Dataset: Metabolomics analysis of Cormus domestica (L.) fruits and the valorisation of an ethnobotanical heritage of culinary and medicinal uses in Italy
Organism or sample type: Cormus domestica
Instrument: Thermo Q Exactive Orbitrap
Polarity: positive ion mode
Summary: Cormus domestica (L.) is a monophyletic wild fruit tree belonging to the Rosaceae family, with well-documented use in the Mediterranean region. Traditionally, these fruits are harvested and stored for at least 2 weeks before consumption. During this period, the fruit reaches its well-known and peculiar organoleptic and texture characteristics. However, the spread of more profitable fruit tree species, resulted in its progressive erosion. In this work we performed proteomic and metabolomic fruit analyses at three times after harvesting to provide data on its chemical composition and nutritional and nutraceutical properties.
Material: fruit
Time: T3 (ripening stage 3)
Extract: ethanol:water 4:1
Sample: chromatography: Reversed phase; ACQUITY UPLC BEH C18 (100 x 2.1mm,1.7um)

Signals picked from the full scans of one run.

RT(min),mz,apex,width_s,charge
10.72,458.1848,1.2e6,3,-
10.72,338.1988,1.1e6,2,-
10.72,76.3148,1.1e6,2,-
10.72,663.4752,9.1e5,2,-
10.72,582.4117,8.4e5,3,-
10.72,247.2418,6.0e6,2,1
10.72,647.5022,5.7e6,2,1
10.72,76.0639,4.5e6,2,-
10.72,382.2031,4.4e6,3,1
10.72,70.5685,4.0e6,2,-
10.72,301.2523,3.6e6,3,2
10.72,582.5231,2.8e6,2,2
10.72,226.2161,2.2e6,2,-
10.72,671.4692,2.0e6,2,1
10.72,73.2394,2.0e6,2,-
10.72,723.1578,1.9e6,2,2
10.72,381.2070,1.6e6,3,-
10.72,351.2560,1.5e6,2,-
10.72,198.1849,1.4e6,3,-
10.72,170.1537,1.3e6,2,-
10.72,135.1165,1.1e6,3,-
10.72,70.8193,1.0e6,2,-
10.72,128.1067,9.6e5,2,-
10.72,391.3411,9.5e5,5,-
10.72,341.1565,9.5e5,9,-
10.72,305.2877,9.3e5,2,-
10.72,281.6191,9.3e5,2,-
10.72,386.1993,9.0e5,2,-
10.72,149.1322,8.8e5,2,-
10.72,107.0854,8.7e5,2,-
10.73,394.1928,3.7e6,3,1
10.73,928.7729,1.9e6,2,1
10.73,484.3243,1.7e6,2,-
10.73,184.1693,1.3e6,2,-
10.73,677.4794,1.3e6,5,1
10.73,83.0854,1.2e6,1,-
10.73,314.3047,1.2e6,2,-
10.73,306.8542,1.0e6,2,-
10.73,575.0357,9.3e5,1,-
10.73,497.3616,8.9e5,2,-
10.73,361.2347,4.5e6,3,1
10.73,519.3438,3.8e6,2,1
10.73,356.2792,3.0e6,3,-
10.73,800.6141,2.0e6,2,-
10.73,475.3750,1.1e6,2,-
10.73,383.2811,1.0e6,3,-
10.73,362.2193,8.7e5,2,-
10.74,584.4722,1.5e6,5,-
10.74,342.3553,1.2e6,3,-
10.74,293.2466,1.1e6,1,-
10.75,447.3435,2.0e6,3,-
10.75,331.2841,2.0e6,2,1
10.75,339.2885,1.8e6,2,1
10.75,634.5370,1.4e6,2,1
10.75,348.3100,9.4e5,2,-
10.76,415.2359,2.0e6,2,-
10.76,421.2532,1.6e6,2,-
10.76,357.2992,1.4e6,2,-
10.76,441.2520,9.3e5,2,-
10.76,447.2689,8.6e5,2,-
10.76,573.5321,2.2e6,2,-
10.76,313.2728,9.4e5,2,-
10.76,369.2397,9.2e5,2,-
10.76,365.2659,8.7e5,17,-
10.77,354.2311,1.3e6,2,-
10.78,347.2553,1.7e6,4,-
10.78,141.9583,1.2e6,4,-
10.79,249.1845,6.8e6,2,1
10.79,356.2788,2.7e6,3,-
10.79,325.2110,2.3e6,2,1
10.79,319.1941,1.5e6,2,1
10.79,265.1795,1.5e6,3,-
10.79,400.3047,1.0e6,2,-
10.79,343.1607,9.4e5,2,-
10.79,135.0802,9.2e5,3,-
10.80,361.2344,4.7e6,3,1
10.80,384.3103,1.3e6,3,1
10.81,483.3801,1.8e6,2,1
10.82,308.2944,7.1e6,2,1
10.82,325.2710,3.3e6,2,1
10.82,357.2995,2.2e6,2,1
10.82,395.2552,2.0e6,2,1
10.82,374.3260,1.9e6,2,1
10.82,441.2518,1.8e6,2,1
10.82,339.2886,9.6e5,2,-
10.82,369.2970,3.3e6,2,1
10.82,447.2687,1.6e6,2,1
10.82,162.9915,9.7e5,8,-
10.83,292.2608,5.2e6,2,1
10.83,270.2788,4.2e6,2,1
10.83,466.5341,2.3e6,2,1
10.83,337.2708,1.1e6,3,-
10.83,509.3597,1.5e6,2,1
10.84,408.3079,4.0e6,2,1
10.84,228.1955,2.0e6,2,-
10.84,250.1774,2.0e6,2,-
10.84,141.9583,1.1e6,4,-
10.85,595.2850,9.3e5,4,1
10.86,104.1068,4.2e6,2,-
10.86,475.4116,1.4e6,3,1
10.86,367.2814,1.3e6,3,-
10.87,406.3286,1.8e6,3,1
10.87,141.9583,1.2e6,3,-
10.88,377.2114,9.9e5,6,-
10.88,296.2946,8.0e6,2,1
10.89,305.2449,1.5e6,2,-
10.90,323.2553,2.2e6,2,1
10.90,411.2501,9.7e5,2,-
10.91,339.2866,1.0e6,2,-
10.91,408.3078,1.4e6,2,1
10.91,228.1955,8.8e5,2,-
10.92,406.2524,1.1e6,2,1
10.92,379.3178,4.0e6,2,1
10.93,306.2764,4.4e6,3,1
10.93,284.2945,3.6e6,3,-
10.93,204.0557,3.0e6,186,-
10.93,417.3697,2.8e6,2,1
10.93,141.9583,1.2e6,2,-
10.95,349.2709,1.7e6,2,-
10.96,429.2760,1.4e6,4,1
10.96,141.9583,1.1e6,3,-
10.96,327.2204,2.2e6,2,1
10.96,625.5872,1.4e6,2,1
10.96,341.1999,1.2e6,2,-
10.96,383.2134,8.6e5,2,-
10.97,447.3802,1.2e6,2,-
10.99,149.0230,1.5e6,10,-
10.99,408.3467,1.1e6,4,1
11.01,508.5810,1.6e6,3,1
11.01,381.2972,2.2e6,2,1
11.01,321.2097,1.4e6,2,-
11.01,141.9582,1.0e6,2,-
11.01,345.1762,9.2e5,2,-
11.02,353.2360,2.3e6,2,1
11.02,367.2153,1.8e6,2,-
11.02,395.2143,9.7e5,2,-
11.02,389.1968,9.1e5,2,-
11.02,327.2269,8.8e5,2,-
11.02,377.2018,8.5e5,1,-
11.02,520.4351,8.7e5,2,-
11.03,279.1589,6.2e6,3,1
11.03,422.3262,3.3e6,2,1
11.03,499.2025,2.4e6,2,1
11.03,507.2623,2.0e6,2,1
11.03,478.3882,1.6e6,2,1
11.03,103.3152,1.6e6,2,-
11.03,819.5168,1.4e6,2,1
11.03,71.0855,1.4e6,2,-
11.03,89.2798,1.4e6,2,-
11.03,89.2816,1.3e6,2,-
11.03,410.2577,1.3e6,2,2
11.03,491.2847,1.3e6,2,-
11.03,466.3519,1.1e6,2,-
11.03,722.5683,9.8e5,2,1
11.03,475.2360,5.7e6,2,1
11.03,121.0282,2.2e6,2,-
11.03,167.0335,1.8e6,2,-
11.03,113.1322,1.6e6,2,-
11.03,549.2405,1.5e6,2,-
11.03,798.5873,1.3e6,1,-
11.03,491.2085,1.2e6,2,-
11.03,503.1988,9.4e5,2,-
11.03,459.2580,9.1e5,2,-
11.04,400.2722,1.3e6,1,2
11.04,101.0596,1.3e6,3,-
11.04,71.0845,8.9e5,3,-
11.05,455.2675,6.6e6,2,1
11.05,432.3679,4.6e6,2,1
11.05,430.3886,4.3e6,2,1
11.05,259.1902,3.6e6,2,1
11.05,400.3415,3.1e6,1,-
11.05,129.0545,2.5e6,3,-
11.05,147.0648,1.9e6,3,-
11.05,402.3576,1.8e6,3,-
11.05,143.0701,1.7e6,2,-
11.05,273.2058,1.2e6,2,-
11.05,390.2889,1.1e6,2,-
11.05,444.4045,1.1e6,2,-
11.05,439.3570,9.5e5,2,-
11.05,175.0963,8.8e5,3,-
11.05,461.2844,8.1e6,2,1
11.05,409.2710,8.0e6,3,1
11.05,479.2340,1.9e6,2,1
11.05,439.2897,1.6e6,2,-
11.05,98.3231,1.4e6,2,-
11.05,523.2553,8.7e5,2,-
11.06,781.5428,9.6e5,2,-
11.06,737.5168,1.5e6,2,1
11.06,162.9915,9.5e5,12,-
11.07,693.4908,2.1e6,2,1
11.07,688.5354,8.6e5,2,-
11.08,649.4645,3.2e6,2,1
11.08,141.9583,1.3e6,4,-
11.08,644.5090,1.1e6,2,-
11.09,605.4384,4.2e6,2,1
11.09,473.3596,2.0e6,2,1
11.09,600.4832,1.1e6,2,-
11.09,561.4122,4.5e6,2,1
11.09,517.3859,4.3e6,2,1
11.09,556.4570,1.1e6,2,-
11.10,338.3413,1.6e6,3,1
11.10,360.3234,9.0e5,2,-
11.11,449.2892,7.5e6,2,1
11.11,141.9583,1.2e6,3,-
11.11,861.5479,1.0e6,2,1
11.11,841.5789,8.7e5,2,1
11.11,487.2450,1.2e6,2,1
11.11,539.2585,9.8e5,2,-
11.12,536.6122,2.0e6,3,1
11.12,338.2838,1.2e6,2,1
11.15,668.6180,8.7e5,2,1
11.18,141.9584,1.2e6,7,-
11.20,324.3257,4.9e6,2,1
11.20,346.3077,3.3e6,2,1
11.21,563.3911,9.1e5,2,-
11.23,565.4068,1.1e6,2,-
11.24,350.3414,1.6e6,2,1
11.25,312.3258,2.0e6,2,1
11.25,464.3729,1.9e6,9,-
11.25,334.3077,1.8e6,2,1
11.25,443.3034,1.3e6,7,-
11.26,478.3885,2.1e6,8,1
11.27,355.2518,9.0e5,2,-
11.28,553.4069,1.2e6,2,1
11.28,457.2709,1.9e6,6,-
11.28,141.9583,1.3e6,3,-
11.29,442.3004,8.2e6,8,-
11.29,162.9915,1.0e6,20,-
11.31,719.4622,8.6e5,8,1
11.31,579.4225,1.9e6,2,1
11.31,376.2971,9.2e5,2,1
11.32,441.3722,1.7e6,2,1
11.32,141.9583,1.3e6,2,-
11.33,149.0230,2.3e6,5,-
11.34,905.7557,4.4e6,29,1
11.34,455.3126,3.8e6,6,1
11.34,297.2786,8.5e5,2,-
11.44,141.9583,1.1e6,7,-
11.44,907.7631,1.0e6,23,-
11.48,141.9583,1.1e6,2,-
11.49,444.4044,2.4e6,2,1
11.49,472.4356,2.0e6,2,1
11.50,427.3779,7.2e6,2,1
11.50,465.3336,2.3e6,2,1
11.50,162.9915,1.1e6,6,-
11.50,887.7302,1.0e6,8,1
11.50,374.3390,2.0e6,2,1
11.51,352.3571,2.9e6,2,1
11.51,149.0230,1.8e6,6,-
11.51,536.1650,1.6e6,2,1
11.52,162.9914,9.6e5,1,-
11.53,447.3441,3.4e6,5,1
11.54,469.3283,3.7e6,2,1
11.56,162.9914,9.5e5,2,-
11.57,427.3778,4.1e6,2,1
11.57,394.3463,3.4e6,2,1
11.57,465.3335,1.5e6,2,1
11.57,472.4356,8.9e5,2,-
11.60,441.3334,2.5e6,2,1
11.61,162.9915,1.1e6,8,-
11.61,141.9583,1.1e6,3,-
11.62,368.3882,1.6e6,2,1
11.62,390.3702,1.2e6,2,-
11.63,141.9583,1.1e6,3,-
11.69,619.5265,9.4e5,5,1
11.69,141.9583,1.1e6,2,-
11.70,201.0367,1.1e6,142,-
11.71,149.0230,1.8e6,12,-
11.72,469.3284,1.7e6,2,1
11.74,162.9915,1.1e6,5,-
11.74,610.1835,4.9e6,2,1
11.74,615.1390,1.4e6,2,1
11.76,645.5422,1.9e6,6,1
11.78,141.9583,1.0e6,6,-
11.78,162.9914,9.3e5,2,-
11.79,631.5740,1.4e6,2,1
11.79,659.5212,8.5e5,3,1
11.81,149.0064,1.0e6,8,-
11.85,861.6567,5.4e6,9,1
11.85,141.9583,1.0e6,3,-
11.87,657.5055,1.2e6,3,1
11.89,149.0230,1.8e6,7,-
11.89,141.9583,9.7e5,5,-
11.92,162.9914,1.0e6,10,-
11.95,684.2021,2.1e6,2,1
11.95,689.1575,1.0e6,2,1
11.98,917.6979,1.1e6,6,1
11.98,141.9582,1.0e6,1,-
12.01,141.9583,1.0e6,3,-
12.02,193.0129,1.5e6,3,-
12.02,325.2028,1.1e6,3,-
12.03,637.3681,6.7e6,3,1
12.03,592.4566,6.2e6,3,1
12.03,225.0392,1.5e6,2,-
12.03,705.3555,1.5e6,3,1
12.03,341.2158,1.3e6,3,2
12.03,337.1642,1.3e6,2,1
12.03,207.0285,9.1e5,2,-
12.03,655.3176,8.6e5,3,-
12.03,334.2083,8.6e5,2,-
12.03,585.3546,5.4e6,3,1
12.03,620.4879,3.3e6,3,1
12.03,305.1383,1.9e6,3,1
12.03,631.3508,1.6e6,3,1
12.03,959.6568,1.3e6,3,1
12.03,939.6886,9.5e5,3,1
12.03,578.4413,9.2e5,2,-
12.05,1043.7872,1.6e6,2,1
12.05,475.4139,1.0e6,3,1
12.05,520.4720,9.2e5,3,-
12.06,685.4349,8.0e6,2,1
12.06,722.5266,4.1e6,2,1
12.06,513.3700,3.1e6,3,1
12.06,492.4406,2.6e6,3,1
12.06,708.5109,1.5e6,2,1
12.06,663.4526,3.1e6,2,1
12.06,736.5421,2.0e6,2,1
12.07,141.9583,9.3e5,3,-
12.08,901.7244,7.0e6,8,1
12.09,917.6965,1.3e6,7,-
12.09,141.9584,9.0e5,3,-
12.12,903.7310,1.5e6,14,-
12.12,149.0229,1.6e6,6,-
12.15,659.5213,8.4e5,3,1
12.15,141.9583,9.1e5,3,-
12.18,327.1774,8.9e5,128,-
12.20,141.9584,9.0e5,9,-
12.23,217.1043,2.1e6,146,-
12.24,569.4530,8.4e5,2,1
12.25,149.0229,1.6e6,3,-
12.26,197.0781,1.1e6,125,-
12.27,304.2996,1.4e6,1,-
12.29,149.0069,9.2e5,5,-
12.31,149.0229,1.4e6,4,-
12.31,634.8754,9.6e5,94,-
12.32,131.1622,1.5e6,144,-
12.34,387.0564,8.6e5,110,-
12.35,149.0230,1.6e6,6,-
12.36,237.1093,1.1e6,129,-
12.42,149.0068,1.0e6,13,-
12.42,237.1457,9.5e5,127,-
12.43,302.1441,2.5e6,128,-
12.45,162.9914,1.2e6,31,-
12.45,225.1093,1.8e6,129,-
12.47,149.0230,1.7e6,5,-
12.51,149.0062,1.0e6,30,-
12.54,356.9090,3.2e6,104,-
12.55,149.0229,1.7e6,3,-
12.57,149.0229,1.5e6,2,-
12.58,242.2838,1.8e6,121,-
12.58,80.9477,8.6e5,59,-
12.59,566.8881,1.4e6,99,-
12.59,241.1406,1.2e6,128,-
12.59,628.8583,9.1e5,95,-
12.64,211.0937,1.1e6,125,-
12.64,173.0781,2.4e6,130,-
12.65,288.9216,7.4e6,107,-
12.66,149.0060,9.2e5,7,-
12.66,253.1406,1.6e6,128,-
12.66,261.1306,1.3e6,130,-
12.66,141.9584,8.8e5,9,-
12.66,141.1384,8.6e5,111,-
12.67,281.0481,3.2e6,118,-
12.67,297.1959,1.2e6,131,-
12.68,216.9223,1.2e6,87,-
12.68,177.9805,3.1e6,100,-
12.68,255.1563,1.6e6,128,-
12.69,548.5031,6.5e6,3,1
12.69,576.5344,3.5e6,3,1
12.69,560.5031,2.2e6,3,1
12.69,498.9006,2.0e6,101,-
12.69,475.4139,1.8e6,3,1
12.69,213.1457,1.8e6,156,-
12.69,149.0230,1.7e6,8,-
12.69,107.0490,1.3e6,3,-
12.69,227.9544,1.0e6,98,-
12.69,562.5194,8.5e5,3,-
12.69,116.1432,3.7e6,139,-
12.69,430.9133,3.4e6,101,-
12.69,492.8836,1.6e6,97,-
12.69,272.9441,1.2e6,117,-
12.70,149.0181,9.3e5,3,-
12.71,641.5107,9.4e5,6,-
12.73,362.9259,3.9e6,109,-
12.73,204.9567,1.5e6,109,-
12.73,130.1224,8.7e5,37,-
12.74,294.9386,4.2e6,99,-
12.74,448.8627,1.3e6,60,-
12.75,86.0963,9.8e5,123,-
12.76,380.8754,1.3e6,92,-
12.76,149.0061,9.8e5,11,-
12.76,236.0712,1.7e6,130,-
12.76,168.9955,1.6e6,82,-
12.77,129.0300,2.1e6,92,-
12.77,162.9914,1.3e6,18,-
12.77,187.0574,8.8e5,121,-
12.80,560.8711,1.2e6,91,-
12.80,89.1152,9.4e5,112,-
12.80,120.1017,9.4e5,125,-
12.81,185.1145,5.4e6,121,-
